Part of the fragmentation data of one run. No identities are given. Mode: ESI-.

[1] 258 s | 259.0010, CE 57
259.003 92
304.859 74
1227.195 98
1295.737 100
1345.588 80
1615.179 85

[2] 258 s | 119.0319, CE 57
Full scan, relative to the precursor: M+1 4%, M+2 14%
63.051 4
75.042 100
76.970 6
119.031 16

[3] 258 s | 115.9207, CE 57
51.833 13
68.105 13
70.712 13
74.375 16
92.152 13
99.926 70
115.921 100

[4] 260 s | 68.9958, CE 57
62.393 5
63.172 4
68.996 100

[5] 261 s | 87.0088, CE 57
87.009 100

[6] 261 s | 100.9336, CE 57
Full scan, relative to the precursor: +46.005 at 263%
99.788 8
99.926 100
100.934 18

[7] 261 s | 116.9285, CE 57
73.030 44
99.926 64
116.929 100

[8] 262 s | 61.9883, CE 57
61.988 100

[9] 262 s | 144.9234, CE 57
74.008 26
80.996 32
100.954 29
115.921 100

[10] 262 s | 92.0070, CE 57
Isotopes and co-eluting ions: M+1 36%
50.447 65
58.193 78
62.644 84
67.523 78
67.555 71
83.990 100

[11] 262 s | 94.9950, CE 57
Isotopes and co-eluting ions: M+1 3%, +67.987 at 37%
51.158 12
60.102 12
73.792 12
76.970 23
77.696 12
94.995 100

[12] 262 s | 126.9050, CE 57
73.783 2
77.780 2
126.905 100

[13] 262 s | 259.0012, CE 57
230.846 89
238.995 100

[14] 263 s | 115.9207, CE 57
51.960 22
79.065 21
99.926 100
115.921 90

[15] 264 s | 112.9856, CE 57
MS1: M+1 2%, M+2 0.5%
68.996 100
112.986 4

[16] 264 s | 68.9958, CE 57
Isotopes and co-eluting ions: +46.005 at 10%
68.996 100

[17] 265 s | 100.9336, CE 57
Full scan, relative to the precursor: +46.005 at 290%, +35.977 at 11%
63.008 42
83.998 53
100.934 100

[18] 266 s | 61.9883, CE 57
61.988 100

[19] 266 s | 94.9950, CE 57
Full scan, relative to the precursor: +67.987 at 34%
76.970 16
86.004 11
94.995 100

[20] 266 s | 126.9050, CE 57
83.513 2
90.048 1
90.805 2
126.905 100

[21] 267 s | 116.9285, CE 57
73.030 17
99.926 82
116.928 100

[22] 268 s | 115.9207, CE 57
65.387 13
68.839 14
73.695 14
77.644 20
99.926 82
109.700 16
115.921 100

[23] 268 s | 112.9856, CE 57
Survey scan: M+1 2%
68.996 100
112.985 4

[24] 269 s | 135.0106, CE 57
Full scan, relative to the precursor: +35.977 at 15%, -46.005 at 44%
61.097 83
70.694 80
115.021 100

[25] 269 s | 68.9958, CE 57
50.173 4
52.164 4
53.109 4
60.418 5
68.996 100

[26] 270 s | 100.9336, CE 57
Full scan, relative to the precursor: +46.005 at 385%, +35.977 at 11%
76.915 47
77.973 51
100.933 100

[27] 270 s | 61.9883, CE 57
61.988 100

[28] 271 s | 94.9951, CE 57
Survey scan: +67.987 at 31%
76.970 21
83.993 15
94.995 100

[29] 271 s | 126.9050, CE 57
67.906 2
100.933 2
126.905 100

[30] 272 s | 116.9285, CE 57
55.992 5
73.030 17
99.926 71
116.928 100

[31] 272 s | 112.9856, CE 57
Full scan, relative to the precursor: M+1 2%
68.996 100
112.986 3

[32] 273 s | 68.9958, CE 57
58.775 5
58.798 5
68.996 100

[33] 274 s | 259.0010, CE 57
218.987 100
259.004 88

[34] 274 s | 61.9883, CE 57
61.988 100

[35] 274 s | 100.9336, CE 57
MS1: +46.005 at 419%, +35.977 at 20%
53.627 59
100.933 100

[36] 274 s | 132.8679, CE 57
50.137 5
53.390 5
70.302 4
79.526 4
91.059 7
115.921 7
118.450 5
132.868 100

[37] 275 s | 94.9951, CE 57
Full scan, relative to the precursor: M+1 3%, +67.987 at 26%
76.970 14
94.995 100

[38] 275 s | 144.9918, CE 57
51.321 33
88.161 36
115.920 100
118.827 39
130.285 39
134.530 34

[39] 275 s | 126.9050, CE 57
59.911 1
79.024 1
126.905 100

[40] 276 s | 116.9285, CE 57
61.950 4
73.030 19
90.010 5
99.926 81
100.927 7
116.928 100

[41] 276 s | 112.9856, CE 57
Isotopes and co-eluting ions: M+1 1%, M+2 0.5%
68.996 100
112.986 3

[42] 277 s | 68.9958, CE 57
68.996 100

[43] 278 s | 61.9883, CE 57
61.988 100

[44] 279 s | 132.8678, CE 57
53.128 5
58.498 5
78.641 5
88.092 5
107.502 5
130.761 5
132.868 100

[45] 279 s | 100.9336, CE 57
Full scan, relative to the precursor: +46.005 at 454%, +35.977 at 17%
73.078 51
78.155 49
100.934 100

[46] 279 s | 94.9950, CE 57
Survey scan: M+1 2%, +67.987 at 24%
76.970 22
94.995 100

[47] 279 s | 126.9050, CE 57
85.078 1
126.905 100

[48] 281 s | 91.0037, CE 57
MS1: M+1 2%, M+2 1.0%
50.223 100

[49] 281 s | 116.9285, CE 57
73.030 11
75.890 3
99.926 60
116.928 100

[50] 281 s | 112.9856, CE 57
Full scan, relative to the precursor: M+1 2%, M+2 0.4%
68.996 100
112.986 3

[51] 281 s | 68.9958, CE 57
54.669 4
64.180 5
68.996 100

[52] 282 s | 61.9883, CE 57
61.988 100

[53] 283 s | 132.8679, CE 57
59.831 4
66.312 4
67.724 5
95.493 4
101.091 5
117.833 4
132.868 100

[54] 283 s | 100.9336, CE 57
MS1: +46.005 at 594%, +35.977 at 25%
61.929 96
78.951 87
86.015 79
100.934 100

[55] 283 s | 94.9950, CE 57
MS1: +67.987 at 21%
57.939 9
76.970 17
91.118 9
94.995 100

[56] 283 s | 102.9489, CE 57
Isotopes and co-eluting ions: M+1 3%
59.014 100
67.604 38
75.424 46
87.926 79
91.714 50
92.450 41

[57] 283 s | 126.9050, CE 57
58.084 1
85.954 1
96.951 1
126.905 100

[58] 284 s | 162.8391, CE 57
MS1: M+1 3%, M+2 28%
61.988 10
92.996 23
118.992 45
131.883 6
138.000 6
142.992 14
153.843 6
162.839 100

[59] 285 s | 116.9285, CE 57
58.966 4
72.907 4
73.030 6
99.926 74
116.929 100

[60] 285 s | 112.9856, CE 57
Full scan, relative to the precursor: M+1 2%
68.996 100
112.986 3

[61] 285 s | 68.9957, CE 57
50.407 4
50.809 4
51.434 4
53.070 4
53.100 4
53.903 4
54.065 4
54.392 4
56.185 4
56.286 4
60.078 4
60.935 4
61.393 4
62.167 4
62.178 4
63.439 4
63.954 4
68.996 100

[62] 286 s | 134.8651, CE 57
83.642 4
89.373 4
93.594 4
98.547 5
134.865 100

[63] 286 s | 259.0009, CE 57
239.452 63
259.002 100

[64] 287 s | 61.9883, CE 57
61.988 100

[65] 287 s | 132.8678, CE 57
55.110 3
61.098 4
118.442 5
132.868 100

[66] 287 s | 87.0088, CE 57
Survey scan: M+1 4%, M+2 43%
50.179 77
87.009 100

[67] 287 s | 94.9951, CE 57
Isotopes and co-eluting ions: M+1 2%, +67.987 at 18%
76.970 19
94.995 100

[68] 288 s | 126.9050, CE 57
71.689 1
76.990 1
88.814 1
101.405 1
118.445 1
121.234 1
126.905 100

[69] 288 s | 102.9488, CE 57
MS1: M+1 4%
55.994 33
57.035 40
57.047 28
59.014 79
87.925 100

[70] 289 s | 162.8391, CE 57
61.988 9
92.996 19
118.992 29
120.864 5
142.993 10
162.839 100

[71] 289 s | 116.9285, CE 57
73.029 8
78.058 4
99.926 79
116.928 100

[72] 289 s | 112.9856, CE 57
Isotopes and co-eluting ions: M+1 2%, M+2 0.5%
68.996 100
112.985 3

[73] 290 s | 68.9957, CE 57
68.996 100

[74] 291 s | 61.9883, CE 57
61.988 100

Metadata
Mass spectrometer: Thermo Q Exactive HF hybrid Orbitrap
Run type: blank
Dataset: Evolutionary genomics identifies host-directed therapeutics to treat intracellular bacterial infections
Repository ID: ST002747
